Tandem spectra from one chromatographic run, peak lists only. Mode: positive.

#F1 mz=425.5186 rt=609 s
187.1143 23
197.0861 22
209.1097 33
227.1109 22
243.0745 45
244.0692 71
245.1389 47
249.1636 23
267.1134 100
268.1472 16
285.1260 63
295.1363 12
337.1851 13
389.2309 50
406.2464 76
407.2640 99
408.2407 28
409.2343 33

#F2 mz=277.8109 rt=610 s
107.0923 30
121.1474 35
133.0971 26
135.1162 78
149.1272 52
159.0986 21
161.1356 40
163.1383 49
171.0622 28
179.0716 43
207.0861 28
217.1589 27
221.1097 25
231.2091 28
235.1157 27
241.1510 53
259.1622 100
260.1941 23

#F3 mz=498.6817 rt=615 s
144.0803 1
200.0713 1
236.1439 11
237.0985 3
480.3370 100
481.3127 31
482.2794 4

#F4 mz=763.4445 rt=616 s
317.2161 8
319.1386 14
423.2287 13
441.1790 12
465.2528 27
466.2719 11
477.2160 7
491.0753 10
495.2181 11
519.2076 11
545.1724 14
563.1980 8
665.2475 13
691.2243 41
692.1877 10
719.3004 100
720.2979 28
744.4609 8

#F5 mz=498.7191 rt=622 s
144.0445 1
154.1030 3
171.0906 6
236.0770 9
237.0428 2
312.2856 1
349.7104 1
464.8352 1
479.3006 2
480.3668 100
481.3371 37
482.3386 13
483.3474 8

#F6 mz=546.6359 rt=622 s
198.1224 20
199.0726 4
216.1342 6
254.1085 3
272.1568 19
282.3332 3
290.1412 100
291.1572 16
292.1372 2
300.2775 5
301.2747 2
470.0639 3
471.0153 3
510.4425 7
512.2565 2
513.2764 3
528.3905 39
529.3223 12

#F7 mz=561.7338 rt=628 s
329.1642 27
417.3731 34
421.4355 25
427.3451 28
429.2179 56
431.3698 55
432.2847 26
433.3998 33
449.3650 33
461.1858 33
463.3358 25
525.3969 88
526.4840 58
527.3178 25
542.4620 23
543.4327 100
544.2299 38
544.4705 23

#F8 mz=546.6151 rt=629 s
198.1287 16
199.0773 4
216.1385 4
254.1410 6
272.1567 10
282.2023 5
290.1556 100
291.1761 15
300.2640 5
436.3965 4
471.0373 9
486.9836 4
510.3752 9
511.2869 6
527.3538 7
528.4012 32
529.3292 12
530.3129 4

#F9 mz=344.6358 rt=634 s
102.0838 40
103.0740 5
120.0859 100
121.1166 5
146.1469 2
240.2225 13
241.1167 4
268.2261 4
279.2673 5
282.3379 6
285.1780 3
298.1157 4
300.3115 91
301.2855 20
325.2169 3
326.2528 3
327.1205 5
328.2719 3

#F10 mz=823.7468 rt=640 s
369.1717 9
423.2062 42
424.2119 7
441.1468 9
477.1997 22
495.3053 8
551.1997 12
569.2015 46
570.1968 17
623.2479 100
624.2480 24
677.3195 46
678.2999 15
695.2451 24
751.3185 41
752.2750 19
769.2803 57
770.3202 19

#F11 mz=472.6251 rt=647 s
170.1833 1
198.1161 19
199.1845 2
200.1755 3
216.1060 100
217.0851 9
265.1444 1
281.2019 1
282.3259 6
300.2574 12
301.1816 2
406.4259 1
436.3589 6
437.2671 2
454.3477 47
455.3987 13
456.3116 4

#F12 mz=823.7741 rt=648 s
423.1536 36
477.2072 24
527.2061 17
569.1958 60
623.2261 100
624.2217 32
677.3021 36
678.2931 19
695.3531 21
751.2894 53
752.2542 20
769.2966 67
770.2563 16
804.4152 19
805.4227 18
819.4611 63
820.4225 25
821.4310 37

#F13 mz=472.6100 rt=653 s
174.0963 1
198.0990 21
199.1071 2
200.2042 1
216.1298 100
217.1936 11
218.1213 2
282.2509 4
291.1803 2
300.1689 8
301.2584 4
309.8372 1
418.3385 1
436.3295 6
437.3578 3
454.3519 46
455.3652 14
456.3651 24

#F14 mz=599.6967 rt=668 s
230.2831 22
242.9620 27
301.1490 31
344.1868 49
443.2359 21
467.1870 25
536.2372 22
540.4285 26
551.3031 22
555.1432 100
563.2896 48
568.3812 29
573.3619 29
580.3558 30
581.0602 33
581.4808 41
582.3717 85
583.2447 31

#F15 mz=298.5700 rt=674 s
135.1158 11
159.1467 33
169.0990 24
179.0208 8
182.0224 12
183.1889 19
184.9276 12
187.1466 16
233.1865 65
253.1779 8
261.3057 17
262.1342 24
262.9590 20
263.1873 17
264.2093 8
279.2046 100
279.9687 41
280.1965 23

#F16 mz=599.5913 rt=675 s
188.0746 10
243.0383 10
368.2786 9
537.0988 10
545.4760 9
546.3926 11
547.4431 16
555.2749 34
556.3516 17
564.4025 14
579.4786 9
580.1689 15
580.3864 34
581.3292 51
582.4027 53
583.3204 100
583.8386 13
584.3120 13

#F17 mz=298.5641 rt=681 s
145.0846 13
151.0666 19
157.0835 15
179.9905 29
181.1471 54
183.1534 24
186.2402 20
199.1469 18
262.2403 43
263.1650 80
268.2406 15
268.7098 19
269.1185 23
278.9349 39
279.2166 100
279.9498 59
280.1477 33
297.0535 45

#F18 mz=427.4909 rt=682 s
147.0673 14
169.0984 18
175.1408 13
239.1092 16
245.1231 20
267.1408 19
283.0889 17
285.1349 36
303.1391 34
309.2326 28
324.2865 23
325.1904 15
339.2556 14
381.2533 12
391.2835 15
408.3273 23
409.2665 100
410.2434 36

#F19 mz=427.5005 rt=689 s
147.0686 19
240.0757 14
245.1049 15
271.2162 14
285.1523 31
301.1534 20
302.1070 40
303.1284 37
309.2347 27
315.2236 14
324.4016 22
339.1787 20
381.2355 37
382.2601 21
391.2415 30
408.2801 36
409.2658 100
410.2513 44

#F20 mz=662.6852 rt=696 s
196.2024 2
218.0950 12
236.0505 1
336.1537 88
337.1265 16
338.1389 3
354.1180 5
449.2397 26
450.2761 3
451.1993 2
467.2631 1
481.2291 1
549.2446 100
550.1595 18
550.3542 2
551.2388 5
563.1813 2
643.2563 1

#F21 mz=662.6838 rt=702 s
218.0756 10
336.1631 100
337.1126 12
337.2657 4
338.2219 5
354.1254 10
449.2107 28
450.1817 3
463.2645 3
467.2759 3
481.2214 6
543.2917 6
549.2305 92
550.2335 18
551.2606 10
643.3563 4
644.2719 4
645.3054 5

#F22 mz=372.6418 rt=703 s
116.1141 10
120.0716 100
121.1121 9
168.9708 6
249.0035 15
268.2837 9
283.1502 6
300.0735 6
310.2504 19
326.1524 8
326.3662 19
328.0288 7
328.3530 62
329.3947 17
353.2004 18
354.1485 19
355.0400 16
356.0131 11

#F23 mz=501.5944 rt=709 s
216.0722 14
244.1360 18
317.1986 65
318.1697 12
318.8757 8
319.2886 12
335.1719 100
336.1314 12
337.1895 21
388.2296 8
402.1889 15
411.0688 10
427.3355 10
466.1021 8
482.3297 73
483.3781 25
484.3779 17
485.2264 29

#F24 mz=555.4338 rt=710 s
199.0932 19
277.1457 22
297.2234 19
300.2471 21
335.1908 21
339.3259 22
371.2522 25
407.2808 22
429.3816 24
456.1316 48
493.2056 23
508.1221 19
511.3774 29
512.1827 20
536.4449 27
537.2886 41
538.4164 100
539.3381 30

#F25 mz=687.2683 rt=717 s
313.1138 44
329.1622 18
371.2038 100
389.2090 17
445.2625 15
581.1588 14
599.1541 26
600.2609 53
601.1409 11
625.1449 14
641.4531 14
643.2743 48
650.2335 15
667.3144 37
667.5706 20
668.3261 41
669.1880 12
669.3926 15

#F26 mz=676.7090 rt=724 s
218.0822 13
232.1155 7
236.0764 5
336.1509 89
337.1508 17
350.1302 50
351.1706 11
354.1261 11
368.1787 5
449.2027 10
463.2505 25
464.2434 6
549.2618 36
550.3247 9
551.2887 3
563.2852 100
564.2576 28
565.2897 3

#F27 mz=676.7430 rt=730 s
218.0598 9
232.0666 8
336.1175 86
337.1701 19
350.1703 51
351.1385 11
354.1193 13
368.1781 11
449.2742 13
463.2391 24
481.2513 9
549.2395 54
550.2637 13
563.2417 100
564.2858 26
565.2913 7
641.1678 7
659.3586 9

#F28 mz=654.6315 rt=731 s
196.0811 48
210.1212 100
211.1255 11
214.0513 38
228.1213 17
427.2097 16
441.2996 14
459.2548 21
463.8978 11
527.2445 32
541.3014 40
542.2728 17
608.1599 10
618.3031 14
626.3956 15
635.3277 35
636.4640 35
638.3081 12

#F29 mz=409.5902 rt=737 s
123.0792 6
173.1261 6
199.1312 9
211.1327 63
212.1134 7
225.1348 7
245.1280 5
251.1382 13
254.1144 5
265.0996 6
266.1157 7
267.1101 11
269.1461 100
270.1536 20
285.1646 8
321.2506 5
391.2390 19
392.2478 4

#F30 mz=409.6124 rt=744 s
187.0492 6
211.1124 42
213.0705 12
241.1437 7
245.0999 7
251.1299 13
253.1450 9
265.1201 9
267.1024 12
269.1399 100
270.1226 19
283.0799 8
285.1401 7
286.1550 7
363.2743 8
391.3038 32
392.2367 7
393.3080 28

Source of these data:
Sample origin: Fungi
MS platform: amaZon X
Preparation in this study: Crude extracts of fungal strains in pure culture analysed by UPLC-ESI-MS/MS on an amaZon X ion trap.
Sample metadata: material: crude extract of pure fungal culture; setting: root endosphere isolate; method: UPLC-ESI-MS/MS, amaZon X
Dataset: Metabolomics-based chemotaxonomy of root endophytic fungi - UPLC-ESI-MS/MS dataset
